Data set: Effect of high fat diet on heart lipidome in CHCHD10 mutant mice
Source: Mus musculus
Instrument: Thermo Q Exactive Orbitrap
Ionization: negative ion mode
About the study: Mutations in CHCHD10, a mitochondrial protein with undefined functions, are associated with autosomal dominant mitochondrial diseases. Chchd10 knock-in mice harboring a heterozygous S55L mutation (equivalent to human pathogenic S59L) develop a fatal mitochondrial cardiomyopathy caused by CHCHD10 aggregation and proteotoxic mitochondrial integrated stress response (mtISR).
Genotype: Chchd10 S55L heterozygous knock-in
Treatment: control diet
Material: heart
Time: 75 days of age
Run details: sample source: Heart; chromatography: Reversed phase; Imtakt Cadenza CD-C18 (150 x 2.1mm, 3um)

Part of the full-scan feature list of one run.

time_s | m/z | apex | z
449 | 709.4406 | 2.1e5 | -
449 | 1243.6724 | 1.6e5 | 1
449 | 283.2637 | 1.4e5 | -
449 | 683.3459 | 1.3e5 | -
449 | 755.2964 | 9.2e4 | -
450 | 568.0022 | 1.8e5 | -
450 | 1289.6683 | 1.2e5 | -
450 | 1212.6877 | 1.1e5 | -
451 | 293.1758 | 3.4e5 | 1
451 | 1003.6727 | 3.2e5 | 1
451 | 271.2277 | 2.1e5 | -
451 | 1239.6565 | 9.2e4 | -
451 | 236.1050 | 8.9e4 | -
452 | 620.3338 | 6.7e5 | -
452 | 1227.6999 | 4.3e5 | -
452 | 713.2845 | 2.5e5 | -
452 | 1117.7410 | 1.7e5 | 1
452 | 1245.6898 | 9.5e4 | -
453 | 653.3413 | 5.2e5 | -
453 | 506.3244 | 2.1e5 | -
453 | 682.3421 | 1.5e5 | -
453 | 694.3075 | 1.4e5 | 1
453 | 534.3558 | 6.4e4 | -
454 | 688.3205 | 2.7e5 | 1
454 | 611.3677 | 1.1e5 | -
454 | 756.3087 | 1.0e5 | -
454 | 1295.6890 | 9.4e4 | 1
454 | 767.3119 | 9.2e4 | -
454 | 738.2747 | 7.5e4 | -
454 | 669.3148 | 6.0e4 | -
456 | 772.3237 | 2.8e5 | 1
456 | 721.3275 | 2.3e5 | 1
456 | 662.3649 | 1.3e5 | -
456 | 834.2951 | 8.9e4 | -
456 | 789.3145 | 8.7e4 | -
456 | 840.3115 | 8.4e4 | -
456 | 643.3114 | 7.7e4 | 1
456 | 705.3100 | 5.9e4 | -
456 | 737.3027 | 5.4e4 | 1
456 | 688.2899 | 5.2e4 | -
457 | 603.1136 | 2.1e5 | -
457 | 513.0636 | 1.7e5 | 1
457 | 593.0847 | 1.2e5 | 1
457 | 671.1008 | 9.5e4 | 1
457 | 1065.9932 | 5.5e4 | -
457 | 564.3318 | 5.4e4 | -
458 | 620.1040 | 4.6e5 | 1
458 | 450.2991 | 2.0e5 | 1
460 | 577.3262 | 6.2e4 | -
461 | 575.3287 | 1.7e5 | -
463 | 602.3482 | 5.4e5 | 1
463 | 539.3525 | 5.5e4 | -
464 | 1071.6604 | 1.7e5 | 1
464 | 700.2455 | 9.9e4 | -
464 | 1088.6498 | 9.6e4 | -
464 | 627.2578 | 8.0e4 | -
464 | 600.2381 | 5.6e4 | -
465 | 1003.6734 | 6.9e5 | 1
465 | 611.2704 | 1.8e5 | -
465 | 540.2645 | 1.5e5 | -
465 | 1103.5642 | 1.5e5 | -
465 | 1082.5873 | 1.0e5 | -
465 | 984.1517 | 9.8e4 | -
465 | 679.2581 | 8.3e4 | -
465 | 1136.5679 | 8.2e4 | -
465 | 438.3181 | 5.7e4 | -
466 | 1051.5954 | 4.8e5 | 1
466 | 999.5821 | 3.6e5 | 1
466 | 1442.9409 | 3.1e5 | 1
466 | 617.2877 | 3.0e5 | 1
466 | 1045.5785 | 2.4e5 | 1
466 | 625.2311 | 2.4e5 | -
466 | 667.3948 | 1.7e5 | -
466 | 480.5864 | 1.7e5 | -
466 | 1119.5846 | 1.5e5 | -
466 | 480.0236 | 1.2e5 | -
466 | 649.2489 | 1.0e5 | -
466 | 1050.5171 | 9.0e4 | -
466 | 1025.5982 | 8.7e4 | -
466 | 1062.5685 | 8.5e4 | -
467 | 578.2870 | 6.8e5 | 1
467 | 621.2374 | 4.0e5 | 1
467 | 1486.9069 | 3.5e5 | 1
467 | 1014.5375 | 2.7e5 | 1
467 | 231.9314 | 2.7e5 | -
467 | 564.2868 | 2.1e5 | -
467 | 1466.9197 | 2.0e5 | 1
467 | 544.2799 | 1.6e5 | -
467 | 672.3360 | 1.6e5 | -
467 | 1005.5914 | 1.2e5 | -
467 | 693.2201 | 1.1e5 | -
467 | 284.2667 | 9.8e4 | -
467 | 1496.8584 | 9.7e4 | -
467 | 1507.9728 | 8.5e4 | -
467 | 650.2228 | 8.1e4 | -
468 | 610.2671 | 6.7e5 | -
468 | 1464.9236 | 5.7e5 | -
468 | 564.2689 | 4.6e5 | -
468 | 1068.5844 | 3.1e5 | 1
468 | 283.2635 | 2.8e5 | -
468 | 580.2342 | 2.5e5 | 1
468 | 581.2608 | 2.2e5 | -
468 | 1081.5849 | 2.0e5 | -
468 | 605.1743 | 1.8e5 | 1
468 | 1480.8913 | 1.7e5 | 1
468 | 628.2396 | 1.7e5 | 1
468 | 543.3047 | 1.4e5 | 1
468 | 570.2788 | 1.4e5 | -
468 | 1484.9859 | 1.3e5 | 1
468 | 1059.6016 | 1.3e5 | 1
468 | 1113.5656 | 1.2e5 | 1
468 | 1082.5273 | 1.2e5 | 1
468 | 648.2230 | 9.8e4 | -
468 | 1063.5534 | 8.0e4 | 1
468 | 1502.8776 | 7.8e4 | 1
468 | 480.0417 | 7.5e4 | -
468 | 762.2135 | 7.4e4 | -
470 | 538.2679 | 4.2e5 | 1
470 | 600.2684 | 3.6e5 | 1
470 | 678.2550 | 2.8e5 | -
470 | 746.2424 | 1.4e5 | -
470 | 594.2893 | 1.2e5 | -
470 | 1041.5669 | 1.1e5 | 1
470 | 1053.6026 | 1.1e5 | -
470 | 1120.5862 | 9.0e4 | -
470 | 626.2373 | 8.9e4 | -
470 | 1104.5673 | 8.1e4 | -
470 | 668.3967 | 5.8e4 | -
471 | 632.2579 | 2.5e5 | -
471 | 987.6429 | 1.7e5 | 1
471 | 1067.5696 | 1.2e5 | -
471 | 1009.6246 | 8.3e4 | -
471 | 1135.5562 | 7.8e4 | -
471 | 694.2261 | 7.2e4 | -
471 | 689.3762 | 6.8e4 | -
471 | 309.1707 | 6.8e4 | -
471 | 689.2254 | 5.9e4 | -
471 | 1506.9711 | 5.7e4 | -
471 | 1084.5560 | 5.6e4 | -
471 | 761.2068 | 5.5e4 | -
472 | 684.2722 | 3.0e5 | 1
472 | 606.2554 | 1.4e5 | 1
472 | 574.3129 | 1.2e5 | -
472 | 668.2554 | 1.1e5 | -
473 | 633.2766 | 2.3e5 | 1
473 | 514.1661 | 1.8e5 | 1
473 | 701.2630 | 1.0e5 | 1
473 | 752.2598 | 7.7e4 | 1
473 | 591.3026 | 7.1e4 | -
473 | 473.3067 | 6.0e4 | -
473 | 736.2430 | 5.6e4 | -
473 | 685.2453 | 5.3e4 | -
474 | 674.2426 | 6.3e4 | -
474 | 421.2724 | 6.2e4 | -
474 | 620.3341 | 5.7e4 | -
475 | 475.1632 | 6.5e4 | 1
475 | 650.2654 | 6.1e4 | -
475 | 457.1912 | 5.3e4 | -
478 | 627.3519 | 1.6e5 | 1
479 | 582.3782 | 2.7e5 | 1
482 | 494.3259 | 5.6e4 | -
483 | 552.3680 | 8.7e4 | 1
484 | 649.3671 | 8.8e4 | -
494 | 576.3335 | 5.6e4 | 1
495 | 650.3665 | 2.5e5 | 1
495 | 599.3686 | 1.3e5 | 1
496 | 718.3539 | 8.1e4 | 1
496 | 722.4628 | 5.9e4 | 1
496 | 500.2085 | 5.2e4 | 1
498 | 554.3835 | 8.7e4 | 1
498 | 572.3498 | 6.0e4 | 1
500 | 494.3258 | 1.8e5 | 1
501 | 929.3609 | 1.7e5 | 1
501 | 602.3491 | 1.2e5 | 1
501 | 464.0749 | 7.2e4 | 1
501 | 422.1328 | 6.4e4 | 1
501 | 473.2830 | 6.3e4 | 1
501 | 388.2113 | 6.0e4 | 1
502 | 946.3508 | 4.8e5 | 1
502 | 451.1642 | 1.9e5 | 1
502 | 490.1670 | 1.5e5 | 1
502 | 919.3318 | 1.0e5 | 1
502 | 433.1911 | 8.9e4 | 1
502 | 709.3995 | 8.6e4 | 1
502 | 558.1544 | 8.3e4 | 1
502 | 494.1614 | 7.8e4 | 1
502 | 519.1512 | 6.5e4 | 1
502 | 481.1134 | 6.4e4 | 1
502 | 387.2104 | 5.6e4 | -
502 | 417.2137 | 5.2e4 | 1
509 | 532.3026 | 5.1e5 | 1
509 | 549.2932 | 2.0e5 | 1
509 | 600.2905 | 1.8e5 | 1
509 | 617.2821 | 6.9e4 | 1
509 | 562.2929 | 6.3e4 | 1
509 | 584.2763 | 5.7e4 | 1
510 | 668.2787 | 7.9e4 | 1
510 | 522.2737 | 7.3e4 | 1
512 | 490.3311 | 6.4e4 | 1
516 | 776.1275 | 8.3e4 | 1
517 | 485.0695 | 6.6e4 | 1
517 | 579.3044 | 6.0e4 | 1
518 | 971.5075 | 1.6e5 | 1
518 | 562.3134 | 1.4e5 | 1
518 | 630.3012 | 5.4e4 | 1
523 | 466.3310 | 1.7e5 | 1
525 | 339.2001 | 6.0e5 | 1
525 | 297.1532 | 3.3e5 | 1
525 | 379.1581 | 2.1e5 | 1
525 | 481.3330 | 1.7e5 | 1
525 | 457.1136 | 1.6e5 | 1
525 | 265.1481 | 1.5e5 | 1
525 | 398.1324 | 1.5e5 | 1
525 | 363.2101 | 1.4e5 | -
525 | 364.2113 | 1.4e5 | 1
525 | 440.0750 | 1.4e5 | 1
525 | 455.1130 | 1.1e5 | -
525 | 534.1545 | 1.1e5 | 1
525 | 236.1056 | 1.0e5 | -
525 | 454.1141 | 1.0e5 | -
525 | 456.1146 | 9.2e4 | -
525 | 642.3965 | 8.8e4 | 1
525 | 634.8819 | 8.8e4 | 1
525 | 470.1613 | 8.5e4 | 1
525 | 650.9502 | 8.4e4 | 1
525 | 658.3908 | 7.2e4 | -
525 | 367.2644 | 7.1e4 | 1
525 | 221.1548 | 6.8e4 | -
525 | 439.1917 | 6.6e4 | 1
525 | 441.1181 | 6.5e4 | -
525 | 439.1178 | 5.7e4 | -
525 | 438.1191 | 5.5e4 | -
526 | 293.1762 | 3.1e5 | 1
526 | 466.1668 | 2.2e5 | 1
526 | 231.9318 | 2.1e5 | -
526 | 427.1638 | 1.2e5 | 1
526 | 473.2830 | 9.8e4 | 1
526 | 451.1152 | 8.8e4 | 1
526 | 242.1765 | 7.4e4 | 1
526 | 389.2092 | 5.4e4 | -
527 | 499.3645 | 5.6e4 | 1
528 | 578.3488 | 6.8e5 | 1
528 | 551.3297 | 3.4e5 | 1
528 | 561.3585 | 1.9e5 | 1
528 | 897.4914 | 1.4e5 | 1
528 | 515.3527 | 1.2e5 | 1
528 | 995.1935 | 8.7e4 | 1
528 | 1012.1838 | 6.8e4 | 1
529 | 299.2594 | 1.3e5 | 1
531 | 596.3942 | 1.7e5 | 1
536 | 825.1092 | 4.9e5 | 1
536 | 797.1141 | 1.3e5 | 1
537 | 577.3457 | 4.2e5 | -
537 | 842.0991 | 3.9e5 | 1
537 | 587.3745 | 2.5e5 | 1
537 | 541.3688 | 1.9e5 | 1
537 | 579.3419 | 1.5e5 | 1
537 | 815.0805 | 8.6e4 | 1
537 | 655.3622 | 5.6e4 | 1
541 | 325.2752 | 5.5e4 | 1
546 | 897.4914 | 8.7e4 | 1
547 | 329.2489 | 2.2e5 | 1
548 | 586.3653 | 7.8e4 | -
549 | 664.3816 | 2.7e5 | 1
549 | 613.3840 | 1.5e5 | 1
549 | 732.3693 | 1.0e5 | 1
549 | 536.3718 | 5.7e4 | 1
549 | 622.4095 | 5.6e4 | 1
550 | 1013.4760 | 2.0e5 | 1
550 | 1081.4644 | 6.9e4 | 1
550 | 976.4184 | 5.4e4 | 1
552 | 1030.4658 | 1.2e5 | 1
552 | 961.4625 | 1.1e5 | 1
552 | 1043.4660 | 6.7e4 | 1
552 | 1007.4593 | 6.6e4 | 1
552 | 1065.4482 | 6.3e4 | 1
557 | 550.2827 | 4.9e5 | 1
557 | 533.2922 | 4.6e5 | 1
557 | 601.2800 | 1.6e5 | 1
557 | 508.3410 | 1.0e5 | 1
557 | 523.2633 | 8.7e4 | 1
557 | 549.2665 | 5.8e4 | -
557 | 618.2714 | 5.3e4 | 1
558 | 305.2488 | 7.3e4 | 1
558 | 669.2673 | 6.4e4 | 1
558 | 595.2628 | 5.6e4 | 1
569 | 945.4890 | 5.5e5 | 1
569 | 1013.4767 | 1.4e5 | 1
569 | 961.4631 | 6.8e4 | 1
569 | 1081.4650 | 5.9e4 | 1
570 | 1030.4664 | 8.2e4 | 1
574 | 576.3291 | 1.0e5 | 1
574 | 804.5082 | 6.9e4 | 1
574 | 593.3199 | 5.3e4 | 1
579 | 971.5051 | 1.2e5 | 1
580 | 949.5231 | 5.3e5 | 1
588 | 945.4893 | 4.4e5 | 1
588 | 467.3206 | 1.5e5 | 1
588 | 1013.4770 | 1.0e5 | 1
588 | 1030.4664 | 7.5e4 | 1
589 | 305.2490 | 5.8e4 | 1
589 | 973.5219 | 5.8e4 | 1
590 | 479.3207 | 7.0e4 | 1
593 | 331.2648 | 5.4e4 | 1
610 | 442.1670 | 9.5e4 | 1
610 | 433.1135 | 9.4e4 | 1
610 | 510.1544 | 8.2e4 | 1
610 | 1023.2253 | 8.0e4 | 1
610 | 339.2101 | 6.6e4 | -
610 | 427.1147 | 6.4e4 | -
610 | 430.1140 | 6.3e4 | -
610 | 431.1128 | 6.0e4 | -
610 | 416.0751 | 5.6e4 | -
610 | 340.2123 | 5.5e4 | -
612 | 355.1587 | 1.9e5 | 1
612 | 255.2333 | 1.7e5 | 1
612 | 374.1326 | 1.1e5 | 1
612 | 594.3967 | 5.5e4 | 1
620 | 634.8820 | 9.3e4 | 1
620 | 818.5567 | 7.3e4 | 1
620 | 502.1021 | 5.3e4 | 1
621 | 325.1845 | 6.2e5 | 1
621 | 339.2001 | 4.4e5 | 1
621 | 297.1531 | 2.6e5 | 1
621 | 468.1824 | 2.2e5 | 1
621 | 231.9318 | 2.1e5 | -
621 | 400.1479 | 1.7e5 | 1
621 | 457.1285 | 1.6e5 | -
621 | 365.2254 | 1.4e5 | -
621 | 366.2266 | 1.2e5 | 1
621 | 429.1794 | 1.2e5 | 1
621 | 453.1307 | 1.2e5 | 1
621 | 265.1481 | 1.2e5 | 1
621 | 646.4278 | 9.5e4 | 1
621 | 473.2831 | 8.8e4 | 1
621 | 662.4229 | 7.6e4 | 1
621 | 443.1342 | 6.3e4 | 1
621 | 242.9437 | 6.2e4 | -
621 | 221.1548 | 6.1e4 | -
621 | 248.9607 | 5.8e4 | -
621 | 378.9187 | 5.7e4 | -
621 | 441.2072 | 5.4e4 | 1
621 | 627.4757 | 5.4e4 | 1
623 | 381.1742 | 3.5e5 | 1
623 | 293.1762 | 3.3e5 | 1
623 | 459.1292 | 2.3e5 | 1
623 | 456.1297 | 1.4e5 | -
623 | 442.0905 | 1.2e5 | 1
623 | 458.1302 | 1.1e5 | -
623 | 472.1768 | 8.4e4 | 1
623 | 235.9263 | 6.9e4 | -
623 | 486.2292 | 5.9e4 | -
623 | 391.2249 | 5.8e4 | 1
624 | 281.2487 | 6.6e5 | 1
624 | 536.1699 | 1.2e5 | -
624 | 650.9503 | 7.5e4 | 1
625 | 236.1056 | 9.4e4 | -
625 | 423.3274 | 8.0e4 | 1
626 | 492.3464 | 1.9e5 | 1
627 | 1015.4919 | 1.3e5 | 1
627 | 1083.4802 | 5.4e4 | 1
629 | 947.5043 | 4.9e5 | 1
629 | 1032.4809 | 6.9e4 | 1
629 | 963.4779 | 5.7e4 | 1
629 | 741.4724 | 5.3e4 | 1
636 | 865.5045 | 1.3e5 | 1
651 | 606.3807 | 1.8e5 | 1
651 | 615.4061 | 8.1e4 | 1
652 | 632.3962 | 3.3e5 | 1
652 | 605.3773 | 1.4e5 | -
654 | 767.4885 | 3.0e5 | 1
660 | 897.4922 | 8.2e4 | 1
662 | 951.5391 | 1.4e5 | 1
665 | 841.5047 | 1.7e5 | 1
672 | 605.4073 | 2.5e5 | 1
672 | 624.4259 | 8.7e4 | 1
674 | 590.4473 | 5.5e4 | 1
685 | 817.5041 | 5.1e5 | 1
686 | 885.4916 | 6.2e4 | 1
686 | 961.4637 | 5.5e4 | 1
687 | 945.4891 | 5.4e5 | 1
687 | 764.5516 | 3.5e5 | 1
687 | 1013.4769 | 1.3e5 | 1
687 | 1030.4661 | 8.7e4 | 1
687 | 793.5037 | 5.2e4 | 1
695 | 602.4472 | 7.4e4 | 1
707 | 743.4885 | 5.2e5 | 1
707 | 811.4764 | 6.8e4 | 1
713 | 927.5391 | 4.3e5 | 1
713 | 793.5040 | 3.1e5 | 1
713 | 867.5199 | 2.3e5 | 1
716 | 854.4994 | 5.8e5 | 1
716 | 876.4815 | 9.1e4 | 1
717 | 843.5199 | 6.4e4 | 1
718 | 604.4627 | 4.8e5 | 1
718 | 949.5222 | 2.8e5 | 1
720 | 881.5199 | 8.0e4 | 1
722 | 819.5204 | 6.2e4 | 1
727 | 880.5154 | 6.7e4 | -
732 | 905.5209 | 1.3e5 | 1
